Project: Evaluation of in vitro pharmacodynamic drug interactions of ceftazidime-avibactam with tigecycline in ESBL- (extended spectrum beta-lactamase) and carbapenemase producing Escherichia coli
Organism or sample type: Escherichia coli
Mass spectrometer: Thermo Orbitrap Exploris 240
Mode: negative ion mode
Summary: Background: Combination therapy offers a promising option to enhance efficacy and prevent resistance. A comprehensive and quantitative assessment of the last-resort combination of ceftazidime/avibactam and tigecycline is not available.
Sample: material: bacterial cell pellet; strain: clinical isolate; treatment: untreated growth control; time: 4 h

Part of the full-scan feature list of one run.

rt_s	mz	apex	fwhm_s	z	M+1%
91	133.052	1.3e6	3	-	-
91	130.041	1.1e6	3	-	-
91	163.063	1.0e6	6	-	-
91	118.041	9.7e5	3	-	-
91	120.057	9.6e5	3	-	-
91	132.057	8.6e5	6	-	-
91	121.052	8.4e5	6	-	-
91	147.068	8.2e5	3	-	-
91	65.999	7.6e5	6	-	-
91	124.052	7.5e5	3	-	-
91	122.036	5.3e5	3	-	-
91	134.036	5.1e5	4	-	-
91	82.041	4.8e5	9	-	-
91	105.046	3.6e5	6	-	-
91	148.052	3.5e5	3	-	-
91	97.041	3.1e5	10	-	-
91	96.057	3.0e5	3	-	-
91	138.067	2.5e5	8	-	-
91	149.047	2.4e5	3	-	-
91	150.067	2.4e5	6	-	-
91	160.063	2.3e5	11	-	-
91	162.068	2.2e5	8	-	-
91	162.079	2.2e5	8	-	-
91	195.139	2.1e5	4	-	-
91	134.060	1.9e5	5	-	-
91	119.036	1.9e5	6	-	-
91	120.020	1.7e5	8	-	-
91	148.063	1.5e5	8	-	-
91	699.479	1.4e5	7	-	-
91	121.029	1.3e5	17	-	-
91	178.062	1.0e5	9	-	-
91	96.009	9.0e4	23	-	-
92	249.113	1.4e6	5	-	-
92	116.026	6.1e5	4	-	-
92	239.129	5.4e5	4	1	13
92	104.026	4.2e5	6	-	-
92	81.501	3.9e5	4	-	-
92	158.047	3.3e5	9	-	-
92	185.155	3.0e5	23	-	-
92	117.021	2.9e5	5	-	-
92	79.030	2.9e5	9	-	-
92	155.037	2.7e5	9	-	-
92	93.010	2.6e5	7	-	-
92	89.015	2.1e5	5	-	-
92	143.037	2.1e5	11	-	-
92	701.995	2.1e5	20	-	-
92	79.944	1.8e5	3	-	-
92	353.201	1.5e5	21	-	-
92	229.181	1.3e5	9	-	-
92	313.239	1.1e5	9	-	-
92	241.181	8.8e4	13	-	-
92	271.119	8.1e4	7	-	-
92	236.096	7.5e5	3	-	-
92	84.616	5.1e5	2	-	-
92	801.565	3.6e5	5	1	40
92	279.160	3.5e5	3	-	-
92	295.155	2.4e5	4	-	-
92	249.153	2.1e5	4	-	-
92	771.518	1.8e5	4	-	-
92	281.143	9.5e4	3	-	-
93	707.487	2.1e6	3	1	46
93	116.929	2.0e6	7	-	-
93	691.455	1.8e6	3	1	35
93	255.124	1.7e6	3	1	14
93	83.058	1.5e6	2	-	-
93	731.487	1.4e6	4	1	50
93	81.501	1.4e6	2	-	-
93	717.471	7.7e5	4	1	44
93	79.944	7.3e5	2	-	-
93	687.980	4.9e5	13	-	-
93	83.170	4.7e5	2	-	-
93	81.613	4.6e5	2	-	-
93	673.463	2.7e5	17	2	82
93	141.092	2.7e5	3	-	-
93	277.145	2.6e5	5	-	-
93	85.949	2.5e5	3	-	-
93	715.004	2.3e5	20	-	-
93	80.055	2.1e5	3	-	-
93	355.196	1.5e5	4	-	-
93	694.988	1.5e5	18	-	-
93	743.486	1.3e5	5	-	-
93	182.989	1.2e5	22	-	-
93	115.040	1.0e5	4	-	-
93	282.252	8.8e4	5	-	-
94	679.455	6.4e5	3	1	36
94	665.440	4.4e5	4	-	-
94	341.180	1.8e5	4	-	-
94	135.020	1.6e5	13	-	-
94	349.133	1.4e5	2	-	-
94	674.971	1.3e5	8	-	-
94	75.009	1.3e5	21	-	-
94	815.505	1.1e5	2	-	-
94	150.031	7.9e4	14	-	-
94	201.000	1.4e6	2	-	-
94	99.020	7.4e5	2	-	-
94	845.657	6.3e5	3	1	70
94	67.030	6.3e5	7	-	-
94	69.010	6.0e5	2	-	-
94	108.020	5.3e5	6	-	-
94	202.997	3.9e5	2	-	-
94	215.165	3.0e5	6	-	-
94	256.156	1.5e5	4	-	-
94	137.036	1.3e5	7	-	-
94	74.025	1.2e5	9	-	-
94	275.012	1.1e5	4	-	-
94	64.007	9.3e4	4	-	-
94	84.021	7.7e4	5	-	-
95	269.140	1.9e6	2	1	18
95	155.002	1.6e6	3	-	-
95	313.036	1.5e6	2	-	-
95	90.010	9.2e5	7	-	-
95	66.010	8.1e5	3	-	-
95	237.080	5.0e5	2	-	-
95	206.960	4.5e5	2	-	-
95	215.006	4.5e5	2	-	-
95	273.135	3.7e5	4	-	-
95	285.134	3.6e5	4	-	-
95	101.025	3.0e5	9	-	-
95	645.450	2.7e5	2	-	-
95	211.134	2.6e5	9	-	-
95	241.145	2.3e5	9	-	-
95	213.150	1.7e5	6	-	-
95	295.183	1.6e5	4	-	-
95	183.139	1.5e5	4	-	-
95	391.180	1.4e5	4	-	-
95	87.009	1.3e5	20	-	-
95	674.476	2.1e6	3	1	36
95	163.077	1.8e6	3	-	-
95	123.902	1.7e6	3	-	-
95	181.018	1.6e6	3	-	-
95	187.134	1.6e6	3	-	-
95	85.030	1.6e6	2	-	-
95	194.974	1.6e6	3	-	-
95	147.947	1.5e6	3	-	-
95	125.036	1.4e6	3	-	-
95	116.935	1.4e6	3	-	-
95	676.492	1.4e6	3	1	39
95	660.461	1.4e6	3	1	41
95	409.237	1.4e6	2	-	-
95	459.206	1.2e6	2	-	-
95	266.075	1.2e6	4	-	-
95	756.554	1.2e6	3	1	51
95	163.040	1.2e6	3	-	-
95	227.129	1.2e6	3	-	-
95	700.491	9.2e5	3	1	52
95	228.161	9.1e5	2	-	-
95	183.103	8.8e5	3	-	-
95	251.059	8.8e5	3	-	-
95	197.082	8.6e5	2	-	-
95	634.446	8.5e5	3	1	44
95	200.093	8.0e5	3	-	-
95	149.945	7.3e5	3	-	-
95	351.185	7.2e5	2	-	-
95	159.103	7.0e5	4	-	-
95	227.093	6.8e5	2	-	-
95	185.119	6.3e5	6	-	-
95	216.994	6.3e5	2	-	-
95	125.900	6.3e5	3	-	-
95	167.039	6.2e5	3	-	-
95	201.150	6.1e5	3	-	-
95	169.087	6.1e5	3	-	-
95	207.012	5.8e5	4	-	-
95	435.252	5.7e5	2	-	-
95	321.138	5.5e5	2	-	-
95	686.475	5.1e5	3	-	-
95	199.098	5.1e5	3	-	-
95	510.292	5.0e5	2	-	-
95	215.129	5.0e5	3	-	-
95	648.461	4.9e5	2	1	30
95	71.014	4.8e5	3	-	-
95	125.899	4.4e5	3	-	-
95	187.098	4.4e5	2	-	-
95	257.140	4.2e5	3	-	-
95	155.072	4.0e5	2	-	-
95	499.237	3.9e5	2	-	-
95	229.145	3.9e5	3	-	-
95	103.957	3.8e5	2	-	-
95	205.087	3.8e5	2	-	-
95	211.098	3.7e5	2	-	-
95	241.108	3.7e5	2	-	-
95	213.113	3.6e5	3	-	-
95	215.015	3.2e5	2	-	-
95	201.113	3.2e5	4	-	-
95	267.091	3.1e5	3	-	-
95	79.615	3.1e5	4	-	-
95	199.134	3.0e5	3	-	-
95	237.113	3.0e5	2	-	-
95	241.031	3.0e5	2	-	-
95	76.500	3.0e5	2	-	-
95	321.102	2.9e5	2	-	-
95	78.169	2.8e5	4	-	-
95	245.140	2.8e5	3	-	-
95	245.845	2.8e5	2	-	-
95	243.160	2.7e5	4	-	-
95	143.072	2.7e5	6	-	-
95	247.843	2.7e5	2	-	-
95	98.025	2.2e5	20	-	-
95	105.955	2.1e5	2	-	-
95	217.145	2.1e5	3	-	-
95	221.119	2.1e5	3	-	-
